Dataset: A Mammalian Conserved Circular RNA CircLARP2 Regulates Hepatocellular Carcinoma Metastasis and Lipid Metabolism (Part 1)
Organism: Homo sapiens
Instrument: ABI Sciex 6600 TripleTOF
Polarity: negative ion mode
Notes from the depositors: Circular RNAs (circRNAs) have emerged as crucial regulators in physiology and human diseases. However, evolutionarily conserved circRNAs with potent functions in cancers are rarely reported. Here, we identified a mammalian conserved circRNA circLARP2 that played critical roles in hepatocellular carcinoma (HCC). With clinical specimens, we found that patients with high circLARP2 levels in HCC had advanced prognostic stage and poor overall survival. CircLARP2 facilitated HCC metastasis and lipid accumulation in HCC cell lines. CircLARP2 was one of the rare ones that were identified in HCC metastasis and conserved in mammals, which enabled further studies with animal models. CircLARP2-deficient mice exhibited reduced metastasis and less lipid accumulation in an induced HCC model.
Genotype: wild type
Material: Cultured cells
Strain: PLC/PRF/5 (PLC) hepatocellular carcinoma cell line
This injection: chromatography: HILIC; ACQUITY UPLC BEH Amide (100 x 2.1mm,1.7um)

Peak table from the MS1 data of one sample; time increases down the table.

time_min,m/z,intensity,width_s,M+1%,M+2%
0.55,153.974,1.3e3,7,-,-
0.56,277.179,9.5e3,3,-,-
0.56,121.030,8.7e3,3,-,-
0.56,220.146,7.4e3,5,-,-
0.56,719.482,6.9e3,2,-,-
0.56,254.438,6.2e3,3,-,-
0.56,183.140,5.6e3,2,-,-
0.56,185.156,5.1e3,9,-,-
0.56,110.957,4.8e3,2,-,-
0.56,463.325,4.1e3,3,-,-
0.56,759.517,3.8e3,3,-,-
0.56,171.103,3.1e3,3,-,-
0.56,403.306,2.4e3,4,-,-
0.56,295.226,2.1e3,2,-,-
0.57,734.509,1.3e3,3,-,-
0.58,199.171,9.0e3,5,-,-
0.58,720.498,5.7e3,3,55,-
0.58,842.583,5.2e3,3,-,-
0.58,778.568,3.3e3,3,-,-
0.58,756.559,3.2e3,5,-,-
0.58,806.573,3.1e3,4,-,-
0.58,758.564,2.8e3,4,-,-
0.58,729.558,2.7e3,4,-,-
0.58,832.609,2.3e3,5,-,-
0.58,664.405,1.1e3,5,-,-
0.59,788.533,8.9e3,4,60,-
0.59,750.539,8.6e3,6,-,-
0.59,740.522,7.5e3,4,56,-
0.59,690.505,5.6e3,4,-,-
0.59,739.503,5.1e3,3,-,-
0.59,807.555,3.7e3,5,79,-
0.59,779.555,3.2e3,3,57,-
0.59,731.546,2.9e3,5,-,-
0.59,698.510,2.9e3,4,70,-
0.59,725.527,2.0e3,5,-,-
0.59,753.535,1.3e3,5,-,-
0.61,700.528,6.7e3,5,-,-
0.61,509.292,5.2e3,4,-,-
0.61,726.544,4.5e3,4,-,-
0.61,689.497,4.2e3,5,-,-
0.61,141.017,2.1e3,10,-,-
0.61,634.415,1.2e3,5,-,-
0.62,219.172,1.1e3,5,-,-
0.62,555.280,1.0e3,4,-,-
0.63,301.158,3.1e3,5,-,-
0.63,888.637,2.5e3,3,-,-
0.63,450.093,1.5e3,3,-,-
0.63,860.599,1.4e3,5,67,34
0.64,365.117,6.9e3,3,22,-
0.64,763.550,5.0e3,3,-,-
0.64,130.060,4.5e3,3,-,-
0.64,831.610,2.8e3,3,-,-
0.64,506.286,2.6e3,5,-,-
0.64,76.968,1.4e3,9,-,-
0.64,188.111,1.4e3,8,-,-
0.64,288.141,1.2e3,3,-,-
0.65,659.511,4.2e3,5,-,-
0.65,737.530,3.9e3,3,-,-
0.65,673.525,3.6e3,3,-,-
0.65,733.558,3.5e3,5,-,-
0.65,552.274,3.4e3,5,-,-
0.65,660.516,3.0e3,3,-,-
0.65,616.472,2.4e3,3,19,-
0.66,62.986,4.4e3,9,-,-
0.66,882.595,2.0e3,3,-,-
0.66,407.281,1.2e3,3,-,-
0.67,63.992,5.9e3,7,-,-
0.67,253.218,3.9e3,9,-,-
0.67,390.296,3.2e3,8,27,-
0.67,273.129,1.4e3,13,-,-
0.67,957.803,1.2e3,3,-,-
0.67,309.274,1.2e3,7,-,-
0.67,434.233,1.2e3,5,-,-
0.67,369.900,1.1e3,4,-,-
0.67,667.064,1.0e3,5,-,-
0.68,241.218,7.8e3,5,-,-
0.68,265.009,4.5e3,5,21,-
0.68,340.208,4.5e3,5,-,-
0.68,285.269,2.8e3,9,-,-
0.68,269.248,2.8e3,7,18,-
0.68,368.244,2.7e3,5,-,-
0.68,254.438,1.9e3,5,-,-
0.68,561.487,1.7e3,7,-,-
0.68,383.063,1.6e3,6,-,-
0.68,533.448,1.5e3,5,-,-
0.68,353.205,1.4e3,10,-,-
0.68,585.512,1.2e3,3,-,-
0.68,338.238,1.2e3,4,-,-
0.69,279.233,6.1e3,8,25,-
0.69,339.195,3.6e3,7,-,-
0.69,311.169,3.2e3,9,-,-
0.69,613.539,3.2e3,5,-,-
0.69,228.207,2.5e3,4,-,-
0.69,374.054,2.2e3,5,-,-
0.69,574.081,2.0e3,3,-,-
0.69,282.254,1.8e3,11,-,-
0.69,267.230,1.2e3,6,-,-
0.71,565.345,6.1e3,13,-,-
0.71,79.956,4.7e3,11,-,-
0.71,279.230,4.5e3,7,-,-
0.71,515.437,3.1e3,4,-,-
0.71,213.187,2.9e3,6,-,-
0.71,766.537,2.2e3,5,-,-
0.71,116.074,1.9e3,4,-,-
0.71,395.270,1.8e3,6,-,-
0.71,164.019,1.7e3,7,-,-
0.71,132.867,1.4e3,10,-,-
0.71,93.036,1.3e3,9,-,-
0.72,146.965,5.1e3,19,-,-
0.72,171.011,4.7e3,6,-,-
0.72,250.145,1.8e3,5,-,-
0.72,134.865,1.5e3,11,-,-
0.72,386.235,1.4e3,5,-,-
0.72,375.246,1.3e3,5,-,-
0.72,145.049,1.0e3,7,-,-
0.73,388.254,8.4e3,6,-,-
0.73,195.138,7.5e3,5,-,-
0.73,277.180,7.1e3,4,27,-
0.73,365.268,3.3e3,9,21,-
0.73,362.234,2.8e3,5,-,-
0.73,95.952,2.1e3,11,-,-
0.73,352.218,1.5e3,6,-,-
0.73,166.051,1.2e3,26,-,-
0.73,132.051,1.0e3,6,-,-
0.73,341.221,1.0e3,11,-,-
0.74,185.154,7.4e3,4,13,-
0.74,297.241,2.3e3,6,-,-
0.74,156.996,1.4e3,6,-,-
0.74,239.057,1.2e3,9,-,-
0.74,332.074,1.1e3,7,-,-
0.75,294.175,2.1e3,3,-,-
0.75,169.124,1.0e3,18,-,-
0.76,415.321,2.1e3,3,-,-
0.76,463.377,2.0e3,7,36,-
0.76,141.018,1.3e3,4,-,-
0.76,295.228,1.2e3,9,-,-
0.76,217.059,1.0e3,5,-,-
0.76,334.205,1.0e3,7,-,-
0.77,435.343,2.9e3,9,29,-
0.77,263.023,2.9e3,5,-,-
0.77,155.061,2.6e3,17,15,-
0.77,215.079,1.2e3,8,-,-
0.78,239.127,9.6e3,9,-,-
0.78,309.168,4.7e3,20,-,-
0.78,351.030,3.1e3,9,-,-
0.78,156.637,2.1e3,5,-,-
0.78,137.024,1.2e3,4,-,-
0.80,515.434,5.5e3,2,22,-
0.80,487.397,2.1e3,9,-,-
0.80,215.082,1.3e3,5,-,-
0.80,155.108,1.2e3,19,-,-
0.81,233.154,2.8e3,32,-,-
0.81,407.274,2.0e3,13,-,-
0.81,183.005,1.9e3,7,-,-
0.81,172.039,1.8e3,11,-,-
0.81,166.014,1.1e3,5,-,-
0.82,107.049,1.0e3,24,-,-
0.82,310.173,1.0e3,7,-,-
0.83,148.040,5.2e3,25,-,-
0.83,821.569,1.8e3,16,-,-
0.83,297.246,1.2e3,9,-,-
0.83,766.528,1.2e3,9,-,-
0.83,149.026,1.2e3,12,-,-
0.84,165.056,1.5e3,6,-,-
0.84,433.329,1.2e3,7,-,-
0.85,355.058,4.7e3,8,-,-
0.85,790.561,1.9e3,10,-,-
0.85,438.029,1.8e3,11,28,-
0.85,407.282,1.7e3,5,-,-
0.86,351.036,3.4e3,5,-,-
0.86,214.032,2.3e3,45,-,-
0.86,819.524,1.4e3,7,-,-
0.86,223.028,1.4e3,28,-,-
0.86,393.270,1.3e3,10,-,-
0.86,373.054,1.2e3,6,-,-
0.86,237.107,1.1e3,5,-,-
0.87,746.507,2.1e3,11,-,-
0.87,819.594,1.7e3,18,-,-
0.87,195.139,1.6e3,7,-,-
0.87,409.270,1.2e3,12,-,-
0.87,211.133,1.2e3,14,-,-
0.88,187.015,1.9e3,12,-,-
0.88,89.024,1.4e3,22,-,-
0.90,716.516,2.2e3,4,-,-
0.90,180.066,1.7e3,10,-,-
0.90,219.175,1.6e3,21,-,-
0.90,164.018,1.3e3,7,-,-
0.90,177.089,1.2e3,11,-,-
0.90,85.029,1.1e3,18,-,-
0.91,773.536,2.9e3,20,-,-
0.91,770.578,1.7e3,8,-,-
0.91,199.135,1.4e3,11,-,-
0.91,146.025,1.4e3,30,-,-
0.91,213.150,1.2e3,11,-,-
0.92,135.970,3.2e3,86,-,-
0.92,742.540,2.4e3,28,-,-
0.92,155.063,2.0e3,16,17,-
0.92,199.132,1.1e3,10,-,-
0.92,352.037,1.0e3,18,-,-
0.93,152.035,1.5e3,27,-,-
